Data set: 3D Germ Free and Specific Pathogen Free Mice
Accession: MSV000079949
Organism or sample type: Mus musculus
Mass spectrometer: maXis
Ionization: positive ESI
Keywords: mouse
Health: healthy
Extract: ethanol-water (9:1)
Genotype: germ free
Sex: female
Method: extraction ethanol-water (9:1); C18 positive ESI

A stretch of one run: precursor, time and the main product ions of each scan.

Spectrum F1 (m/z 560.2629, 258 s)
81.9037 = 143, 110.0769 = 161, 120.0856 = 150, 129.1052 = 141, 146.1315 = 141, 149.9990 = 141, 157.0998 = 155, 203.1613 = 168, 285.1001 = 150, 337.2523 = 220, 340.2047 = 164, 355.2495 = 152, 371.0908 = 155, 384.2206 = 155, 412.0320 = 200, 438.3022 = 143, 477.7772 = 209, 560.2612 = 1000

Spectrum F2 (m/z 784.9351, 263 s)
86.1017 = 171, 127.0249 = 159, 185.1057 = 159, 227.1825 = 153, 262.1218 = 159, 271.0619 = 228, 314.1389 = 146, 382.2556 = 141, 462.2692 = 287, 480.2772 = 1000, 481.2811 = 533, 482.2851 = 278, 498.2817 = 182, 538.2817 = 583, 538.3276 = 180, 539.2865 = 298, 540.2756 = 301, 554.2452 = 296

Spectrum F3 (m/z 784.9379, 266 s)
126.0270 = 102, 200.1442 = 101, 213.1284 = 81, 319.2509 = 91, 346.2708 = 105, 355.2764 = 104, 370.6703 = 95, 462.2635 = 114, 480.2783 = 1000, 481.2823 = 111, 482.2753 = 252, 498.2902 = 315, 502.2595 = 127, 516.2992 = 93, 520.2698 = 91, 521.2687 = 90, 538.2810 = 394, 539.2808 = 158

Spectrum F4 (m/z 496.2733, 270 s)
87.9998 = 173, 126.0267 = 1000, 135.1234 = 137, 159.0895 = 137, 159.1239 = 233, 177.1317 = 152, 199.1115 = 169, 199.1486 = 229, 231.1507 = 150, 235.1450 = 137, 281.1237 = 169, 317.2292 = 188, 318.2304 = 165, 335.2324 = 227, 353.2433 = 184, 382.8936 = 156, 410.8795 = 154, 480.2839 = 154

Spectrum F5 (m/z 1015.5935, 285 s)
120.0812 = 67, 242.9754 = 73, 269.0735 = 76, 299.0445 = 81, 462.2667 = 1000, 463.2210 = 72, 463.2721 = 362, 464.2688 = 121, 480.2763 = 633, 481.2783 = 347, 482.2820 = 138, 493.0968 = 72, 498.2884 = 780, 499.2881 = 208, 513.2369 = 73, 516.2976 = 465, 517.3010 = 99, 518.3055 = 69

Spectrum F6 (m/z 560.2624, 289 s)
86.1068 = 128, 129.1059 = 146, 155.1430 = 135, 170.1542 = 139, 182.9568 = 124, 288.2206 = 146, 292.1452 = 130, 293.9657 = 126, 294.1907 = 148, 310.1709 = 139, 320.2961 = 133, 345.1954 = 157, 355.1567 = 130, 397.0051 = 148, 426.1821 = 124, 522.2571 = 130, 557.0994 = 121, 560.2603 = 1000

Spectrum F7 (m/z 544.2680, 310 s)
110.0769 = 82, 129.1081 = 123, 140.0687 = 80, 201.1720 = 91, 218.1590 = 83, 235.1268 = 88, 255.1247 = 88, 277.1585 = 83, 293.2130 = 85, 311.8535 = 80, 316.1332 = 97, 366.9827 = 99, 368.4503 = 94, 376.8886 = 102, 403.0681 = 91, 412.9656 = 112, 430.3451 = 96, 544.2681 = 1000

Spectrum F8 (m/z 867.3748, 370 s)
113.1151 = 47, 146.0957 = 46, 215.1190 = 45, 249.1119 = 40, 365.1986 = 45, 367.7749 = 43, 437.1998 = 125, 438.1950 = 87, 453.1648 = 1000, 454.1697 = 314, 455.1624 = 160, 456.1710 = 67, 456.2657 = 43, 457.1725 = 41, 459.2641 = 40, 615.0305 = 49, 624.1694 = 43, 640.7110 = 42

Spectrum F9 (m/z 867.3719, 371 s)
120.0901 = 23, 164.9235 = 28, 220.7649 = 23, 269.1978 = 24, 350.2696 = 22, 424.8367 = 23, 437.1973 = 30, 438.1943 = 31, 442.6708 = 26, 451.3917 = 24, 453.1658 = 1000, 454.1729 = 320, 455.1671 = 117, 455.2427 = 23, 456.1686 = 32, 459.1236 = 23, 471.8048 = 23, 768.3942 = 25

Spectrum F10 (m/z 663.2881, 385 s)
97.0718 = 115, 104.1147 = 163, 105.0736 = 110, 133.1046 = 134, 142.9534 = 106, 155.0093 = 314, 169.0943 = 108, 188.9088 = 115, 189.1684 = 97, 229.0551 = 124, 261.2186 = 110, 291.0063 = 113, 307.2246 = 101, 337.2729 = 1000, 338.2842 = 173, 347.2221 = 115, 437.1963 = 101, 476.3106 = 101

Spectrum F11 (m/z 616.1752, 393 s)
87.0514 = 132, 104.1121 = 105, 105.1163 = 105, 166.0537 = 145, 228.9496 = 124, 241.1016 = 128, 293.1989 = 107, 305.2087 = 105, 309.2364 = 105, 317.2258 = 111, 398.8325 = 111, 480.2575 = 124, 556.1653 = 117, 557.1653 = 158, 559.1179 = 119, 614.2142 = 130, 614.2516 = 109, 616.1718 = 1000

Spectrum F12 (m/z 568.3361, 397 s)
91.0595 = 105, 98.9864 = 99, 104.1123 = 125, 142.9555 = 99, 167.9776 = 179, 184.0758 = 1000, 185.0758 = 151, 198.9167 = 113, 224.2009 = 111, 244.9189 = 89, 267.1433 = 100, 289.1790 = 91, 291.1972 = 102, 297.0848 = 93, 300.8449 = 96, 313.2719 = 222, 359.2545 = 116, 391.0340 = 96
